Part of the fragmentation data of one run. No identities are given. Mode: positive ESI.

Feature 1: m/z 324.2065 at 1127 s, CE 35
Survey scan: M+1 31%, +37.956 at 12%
strong (>30%): 268.1369
weak (<5%): 212.0774

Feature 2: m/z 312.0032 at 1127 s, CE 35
strong (>30%): 270.9078
medium (5-30%): 183.0612 294.1500
weak (<5%): 182.2243 229.8959 283.2721 293.0443 295.0286

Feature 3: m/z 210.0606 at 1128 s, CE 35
strong (>30%): 192.8372
weak (<5%): 174.9781

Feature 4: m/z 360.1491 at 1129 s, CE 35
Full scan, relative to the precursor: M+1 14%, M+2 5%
strong (>30%): 288.8659 325.0685 341.2930 343.2019
medium (5-30%): 126.8817 180.1123 197.8945 268.1458 270.8639 271.8771 287.2751 297.3655 298.1149 306.7363 311.9187 314.0928 315.6713 319.1550
weak (<5%): 106.0431 277.0605 284.2552 286.1354

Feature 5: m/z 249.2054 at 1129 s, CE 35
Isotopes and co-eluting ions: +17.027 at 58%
strong (>30%): 173.0927
medium (5-30%): 114.9028 116.9576 174.9479 204.0975 231.0704
weak (<5%): 100.8514 132.9909 160.1072 161.1802 189.1398 192.9541 203.0939 232.0709

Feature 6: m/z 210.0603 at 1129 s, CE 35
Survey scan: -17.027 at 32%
strong (>30%): 192.8407
weak (<5%): 174.9386

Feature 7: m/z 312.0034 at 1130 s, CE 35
strong (>30%): 182.2341 183.0342 270.8082 293.1574 294.1992
medium (5-30%): 128.9853 130.0550 165.0063 180.9924 264.9249 268.1262 283.2418 284.1411 295.1281
weak (<5%): 132.8426 169.0523 188.0292 204.1685 207.0732 233.2240 266.2631 275.9631

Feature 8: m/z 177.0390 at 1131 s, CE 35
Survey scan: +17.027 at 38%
strong (>30%): 140.9472
medium (5-30%): 94.9976 128.9977

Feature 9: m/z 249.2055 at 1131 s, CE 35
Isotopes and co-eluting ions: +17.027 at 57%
strong (>30%): 172.9563
medium (5-30%): 114.9151 116.9813 175.0185 231.0454
weak (<5%): 100.9891 159.9207 186.9756 191.1177 192.8864 202.8795 204.0425 221.0715

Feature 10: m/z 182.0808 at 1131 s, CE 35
strong (>30%): 164.9870
medium (5-30%): 136.1080

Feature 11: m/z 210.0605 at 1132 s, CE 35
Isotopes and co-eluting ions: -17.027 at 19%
strong (>30%): 192.8490
medium (5-30%): 174.9623

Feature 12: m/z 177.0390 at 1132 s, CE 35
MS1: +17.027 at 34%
strong (>30%): 140.9089
medium (5-30%): 128.9635
weak (<5%): 94.9215 158.8718

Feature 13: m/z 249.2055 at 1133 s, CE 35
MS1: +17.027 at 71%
strong (>30%): 173.0388 230.9549
medium (5-30%): 100.9847 115.0604 116.8788 175.0204 204.1536
weak (<5%): 123.0644 177.1552 203.0244 212.9225 232.0200 234.0478

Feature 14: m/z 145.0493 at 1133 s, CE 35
strong (>30%): 126.8699
medium (5-30%): 98.9157

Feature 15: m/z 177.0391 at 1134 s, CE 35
strong (>30%): 140.9081
medium (5-30%): 128.9686

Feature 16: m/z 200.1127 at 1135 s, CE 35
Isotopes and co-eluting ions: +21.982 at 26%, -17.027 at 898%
strong (>30%): 158.9375 182.1301 183.0809
medium (5-30%): 140.0040 154.0324 158.0532 164.1273 172.2057 191.0627
weak (<5%): 81.0726 83.9498 94.8824 97.0868 108.0475 111.1363 114.9073 135.9342 148.0514 152.1836 164.9309 170.0759 185.0079

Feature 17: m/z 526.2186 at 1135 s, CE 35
strong (>30%): 182.1677 350.0926 363.7764 378.7928 396.0063 397.0123
medium (5-30%): 289.8704 300.1861 306.0853 327.1274 333.9671 347.1630 369.1752 380.3188 384.4156 392.2748 394.4795 427.9278 444.9295 457.2227 461.8579 506.2498

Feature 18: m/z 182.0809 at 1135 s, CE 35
strong (>30%): 164.9191
medium (5-30%): 135.9768

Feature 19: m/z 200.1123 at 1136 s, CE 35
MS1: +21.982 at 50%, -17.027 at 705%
strong (>30%): 158.9464 182.9693
medium (5-30%): 154.1190 157.9682 164.0833 170.0015 171.9219 181.9824 191.0321
weak (<5%): 72.0406 82.9523 98.0318 122.0051 152.0651 156.0536 176.9911

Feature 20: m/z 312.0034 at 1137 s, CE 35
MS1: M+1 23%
strong (>30%): 271.0314
medium (5-30%): 182.9557 293.0951
weak (<5%): 129.9789 181.9941 229.8903 283.1497 294.1306

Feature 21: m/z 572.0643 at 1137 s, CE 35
strong (>30%): 396.0084 410.0605
medium (5-30%): 233.8274 275.9988 337.1086 482.2107
weak (<5%): 308.3017 321.0067 360.2037 365.3847 377.2220 386.3850 397.8763 426.2200 441.8218 456.2839 501.4255 554.3336

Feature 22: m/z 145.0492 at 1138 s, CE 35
strong (>30%): 127.0144
medium (5-30%): 98.9217
weak (<5%): 84.9825

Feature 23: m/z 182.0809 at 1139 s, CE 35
strong (>30%): 164.9516
medium (5-30%): 135.9892

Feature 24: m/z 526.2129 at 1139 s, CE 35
strong (>30%): 181.9360 397.0724 507.9178
medium (5-30%): 183.0769 287.0992 289.9140 291.8899 304.8961 306.0710 333.7900 349.2205 350.0773 364.2592 391.9892 420.2435 427.9575 429.8161 443.7761 481.8621 490.0531 499.1168 509.1506

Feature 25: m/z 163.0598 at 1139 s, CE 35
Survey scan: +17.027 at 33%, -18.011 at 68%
strong (>30%): 116.8504 134.8967 145.0376
medium (5-30%): 88.9327 102.9382 106.9627 121.0374 126.8721
weak (<5%): 84.9172 108.9900 114.9812 121.9968 130.9287

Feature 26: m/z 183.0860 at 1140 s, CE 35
strong (>30%): 148.0225 165.9393 167.0373
medium (5-30%): 86.0440 138.0008 139.9906 141.9225 142.8647
weak (<5%): 70.9977 105.9222 111.9567 120.0043 124.0831 136.0149

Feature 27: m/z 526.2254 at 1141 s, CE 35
strong (>30%): 182.1029 350.0735 396.8535 466.6508 506.2255 508.1654
medium (5-30%): 182.9948 277.1147 304.1313 306.0315 345.0074 352.0601 364.1765 365.3333 378.0049 391.8416 428.2846 436.3826 440.4974 507.3505 509.5737 518.0383

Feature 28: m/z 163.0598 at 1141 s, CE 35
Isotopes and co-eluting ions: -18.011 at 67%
strong (>30%): 116.8952 134.8923 144.9149
medium (5-30%): 89.0196 102.9223 106.9326 121.0121 126.8425
weak (<5%): 80.9139 84.9603 99.0001 101.0159 114.8814 118.8930 122.0724 133.1281 146.1252

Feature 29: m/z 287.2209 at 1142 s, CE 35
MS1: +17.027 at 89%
strong (>30%): 125.0764 177.0664 203.0636 222.8464 225.0253 241.1186 245.8458 269.1786
medium (5-30%): 124.0097 160.9716 169.2183 174.9270 186.9527 197.0478 198.0993 201.1618 202.2151 227.1803 254.9052 259.2437 270.2201 278.1293

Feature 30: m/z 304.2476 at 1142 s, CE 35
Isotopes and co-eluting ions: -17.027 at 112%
strong (>30%): 262.8580 286.1483
medium (5-30%): 218.9605 244.9734 257.8918 280.8802 286.8724
weak (<5%): 130.0610 173.1442 185.1220 198.1568 199.0692 232.8404 235.9122 240.8802 244.0448 259.9879 264.0096 267.9684 280.2518

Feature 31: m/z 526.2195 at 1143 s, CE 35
strong (>30%): 182.0531 183.1636 364.0282 374.0270 392.1826 397.0950 508.1517
medium (5-30%): 276.7430 295.1372 300.2876 317.0859 327.3384 348.8466 349.6928 353.0986 365.1758 375.0206 402.0975 427.8109 463.8299 485.3617 497.2651

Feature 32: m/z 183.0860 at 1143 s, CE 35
strong (>30%): 147.9705 165.9870 166.9792
medium (5-30%): 86.0152 105.9897 125.0275 136.1067 138.0945 140.0127 141.9961 142.9683 155.9946 165.0392 175.0086
weak (<5%): 104.8767 110.0716 111.0124 112.0082 124.1255 130.1603 154.1279

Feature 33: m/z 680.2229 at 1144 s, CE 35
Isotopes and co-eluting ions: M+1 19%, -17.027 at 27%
strong (>30%): 298.7032 305.3559 322.9290 364.7299 385.7756 454.8495 471.0901 498.0639 661.8895 662.5865
medium (5-30%): 245.1010 246.9793 263.0597 287.3231 339.9124 365.3588 371.3123 473.3655 479.1724 504.0920 517.7589 583.0737

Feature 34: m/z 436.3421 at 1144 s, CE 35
strong (>30%): 390.9065
medium (5-30%): 418.2245
weak (<5%): 166.1003 274.1750 279.0057 307.1003 313.1761 371.7835 376.2378 377.1469

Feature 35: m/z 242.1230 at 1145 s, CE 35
strong (>30%): 182.9055 196.1481 197.0726 223.9818
medium (5-30%): 84.0124 85.0923 128.0352 144.1233 171.0728 177.0645 198.0970 213.8913 221.0546 225.0162
weak (<5%): 152.0847 170.0010 178.1872 200.1679 200.8177 205.1908 206.8597 212.0395

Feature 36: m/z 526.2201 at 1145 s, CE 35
strong (>30%): 182.0634 396.9827
medium (5-30%): 167.0389 183.2098 183.9060 243.9600 276.1943 300.2079 317.0497 333.9822 345.0294 346.0352 350.0211 363.8078 365.1908 379.0794 384.0129 391.9177 396.1042 422.6918 480.1785 508.0268

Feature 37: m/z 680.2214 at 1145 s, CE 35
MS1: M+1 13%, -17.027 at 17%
strong (>30%): 298.8774 306.8140 312.8818 322.6592 340.7366 364.7631 473.1460 486.8838 496.1967 498.9440 662.8887
medium (5-30%): 268.7662 309.2230 348.9763 356.1307 439.9891 455.1966 470.8164 503.5337 529.9810 534.0508 644.2655

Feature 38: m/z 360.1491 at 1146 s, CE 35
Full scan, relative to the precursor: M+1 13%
strong (>30%): 326.0202 342.8737
medium (5-30%): 126.9511 174.9289 177.1625 198.8569 201.1603 210.9825 226.8805 230.8757 255.2139 269.1291 270.1682 274.2178 290.1010 300.3297 301.1681 307.3002 325.2638 340.3624 343.8782
weak (<5%): 156.1093

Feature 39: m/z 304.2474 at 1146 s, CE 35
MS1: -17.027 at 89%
strong (>30%): 286.1439 287.0961
medium (5-30%): 129.8816 214.8487 258.0186 262.9626 294.7778
weak (<5%): 144.8889 147.1309 163.1821 213.9678 216.0717 224.0781 239.1117 244.2078 260.1874 277.1226

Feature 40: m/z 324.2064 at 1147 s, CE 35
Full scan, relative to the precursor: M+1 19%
strong (>30%): 268.1591
weak (<5%): 212.0954

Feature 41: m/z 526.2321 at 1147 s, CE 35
strong (>30%): 165.0500 182.1402 183.2337 349.1502 350.0040 363.9482 397.1069
medium (5-30%): 243.8933 265.0253 288.2992 303.8525 333.7325 337.1519 365.2014 392.2496 427.9597 429.3771 485.4258 507.9459 509.6606

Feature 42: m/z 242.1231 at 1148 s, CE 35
strong (>30%): 183.0247 196.0937 224.0672
medium (5-30%): 83.9427 128.0701 143.9054 197.0128 198.0132 214.0285 225.0591
weak (<5%): 82.0528 85.0263 115.0563 151.0870 153.0520 170.0872 172.1281 173.0733 177.1613 180.9327 199.2108 200.0858

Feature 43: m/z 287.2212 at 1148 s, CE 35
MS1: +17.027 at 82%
strong (>30%): 124.0794 124.9874 198.7921 203.0546 225.0529 246.0280 259.1961
medium (5-30%): 144.9923 157.0622 161.0903 174.9641 176.9901 206.2077 211.2684 223.0622 227.1031 241.2560 242.9721 244.2966 245.0237 270.1596 271.1654

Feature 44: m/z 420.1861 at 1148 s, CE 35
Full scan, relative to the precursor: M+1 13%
strong (>30%): 181.9835
medium (5-30%): 136.0452 164.8710
weak (<5%): 147.0040 330.1438 402.0996

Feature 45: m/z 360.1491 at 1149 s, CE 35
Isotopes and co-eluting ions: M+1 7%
strong (>30%): 324.2556 324.9601 341.3593 342.3056 342.9378
medium (5-30%): 106.1272 197.8670 300.0521 315.1649 340.6868
weak (<5%): 144.8189 166.0669 181.2270 244.0430 245.2576 258.7672 268.0379 273.1329 311.9806 313.0586

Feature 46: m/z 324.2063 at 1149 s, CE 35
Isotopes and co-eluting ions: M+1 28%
strong (>30%): 268.1304
weak (<5%): 212.0955

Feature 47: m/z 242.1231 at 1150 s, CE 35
strong (>30%): 183.0637 196.0310 223.9706 225.0645
medium (5-30%): 129.0942 197.1490 200.0117 207.0624 214.1881
weak (<5%): 80.9571 141.0842 144.1160 154.0325 157.8951 172.1752 177.0772 178.0734 179.9747 188.8872 198.0010 202.1310 206.2070

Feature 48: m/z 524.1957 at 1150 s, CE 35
strong (>30%): 182.0923
medium (5-30%): 164.8931
weak (<5%): 506.1932 507.2130

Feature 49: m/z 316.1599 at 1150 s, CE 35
strong (>30%): 136.9279 298.2036 298.9266
medium (5-30%): 154.0857 220.1417 254.0939 255.2033 270.2709 271.1576 273.1937 275.2722 287.2711 288.0848 309.8159
weak (<5%): 100.9010 158.9007 166.1571 171.0748 182.1279 208.1494 227.0174 280.0290

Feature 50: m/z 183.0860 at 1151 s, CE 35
strong (>30%): 146.9599 164.9472
medium (5-30%): 129.0546 141.9744 165.9661
weak (<5%): 68.9711 98.9697 111.0753 137.0028

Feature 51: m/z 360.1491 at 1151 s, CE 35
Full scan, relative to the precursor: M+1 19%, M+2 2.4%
strong (>30%): 324.8931 341.3545 342.1490 342.9701
medium (5-30%): 162.9155 198.1434 289.1667 297.3148 299.2506 306.8848 315.7603 323.3550 324.2618
weak (<5%): 180.1024 222.1528 223.0359 228.0562 268.1753 298.0661 300.0724 312.0390 313.3157

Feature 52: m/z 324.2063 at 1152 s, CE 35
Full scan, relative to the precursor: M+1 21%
strong (>30%): 268.2127
weak (<5%): 212.1923

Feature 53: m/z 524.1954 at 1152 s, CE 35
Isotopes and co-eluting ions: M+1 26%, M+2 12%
strong (>30%): 182.1317
medium (5-30%): 164.9994
weak (<5%): 361.9332 419.3316 505.7875

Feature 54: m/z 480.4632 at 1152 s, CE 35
strong (>30%): 182.1057
medium (5-30%): 164.9861
weak (<5%): 136.0027 350.9548 461.8587

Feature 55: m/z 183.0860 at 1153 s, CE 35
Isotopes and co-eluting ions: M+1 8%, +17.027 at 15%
strong (>30%): 146.9768 164.9631
medium (5-30%): 128.9712 141.9301 165.9982
weak (<5%): 68.9891 98.9193 111.0599 136.0193 137.0863

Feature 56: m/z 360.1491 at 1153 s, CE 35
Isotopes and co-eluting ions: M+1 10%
strong (>30%): 325.0034 343.0547
medium (5-30%): 145.0269 162.9692 197.9979 273.1830 276.7346 289.2437 299.3102 300.2961 324.2738 342.3735
weak (<5%): 179.8814 235.9117 241.0206 258.7331 275.8862 307.1646 312.1884 315.3900

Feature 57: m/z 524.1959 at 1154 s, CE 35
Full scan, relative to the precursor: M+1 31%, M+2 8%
strong (>30%): 182.1043
medium (5-30%): 164.9508
weak (<5%): 361.7376 506.0119

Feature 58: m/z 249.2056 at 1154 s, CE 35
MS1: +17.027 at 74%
strong (>30%): 114.8430 173.0928 231.0894
medium (5-30%): 100.9646 116.8799 175.0968
weak (<5%): 133.0187 193.0334 203.1855 204.0439 204.9568 213.1799 231.9452

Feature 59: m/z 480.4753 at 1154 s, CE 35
strong (>30%): 181.9921
medium (5-30%): 165.0136
weak (<5%): 146.9458

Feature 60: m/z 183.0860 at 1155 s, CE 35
strong (>30%): 147.0786 164.9696
medium (5-30%): 128.9549 141.9424 165.9878
weak (<5%): 68.9062 98.9602 110.9763 137.0154

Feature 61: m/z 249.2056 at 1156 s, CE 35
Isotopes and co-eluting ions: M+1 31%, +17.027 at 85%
strong (>30%): 114.9458 172.9589
medium (5-30%): 117.0135 174.9154 231.0283
weak (<5%): 100.9641 123.1421 144.1710 189.0291 191.1110 193.0979 203.1090 204.0479 212.9208 232.0184

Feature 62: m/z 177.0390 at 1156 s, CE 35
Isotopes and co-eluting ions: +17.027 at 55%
strong (>30%): 140.9017
medium (5-30%): 128.9472
weak (<5%): 94.9041 148.9388

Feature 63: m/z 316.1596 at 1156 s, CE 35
strong (>30%): 136.9088 275.0117 298.2147 298.9641
medium (5-30%): 153.9936 176.9783 270.9744 288.3036
weak (<5%): 119.0288 129.0862 129.9519 144.9573 160.1428 164.9203 239.1810 246.1728 255.2552 256.9763 269.7984 280.2460 292.2980 302.1936

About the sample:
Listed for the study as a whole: Petroselinum crispum, blank sample
Acquired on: LTQ-FT (Thermo Fisher Scientific)
Sample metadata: tissue: shoot; treatment: greenhouse grown, 34S labeled; cultivar: Paramount; organism: Petroselinum crispum
Project: LC-MS analysis of parsley
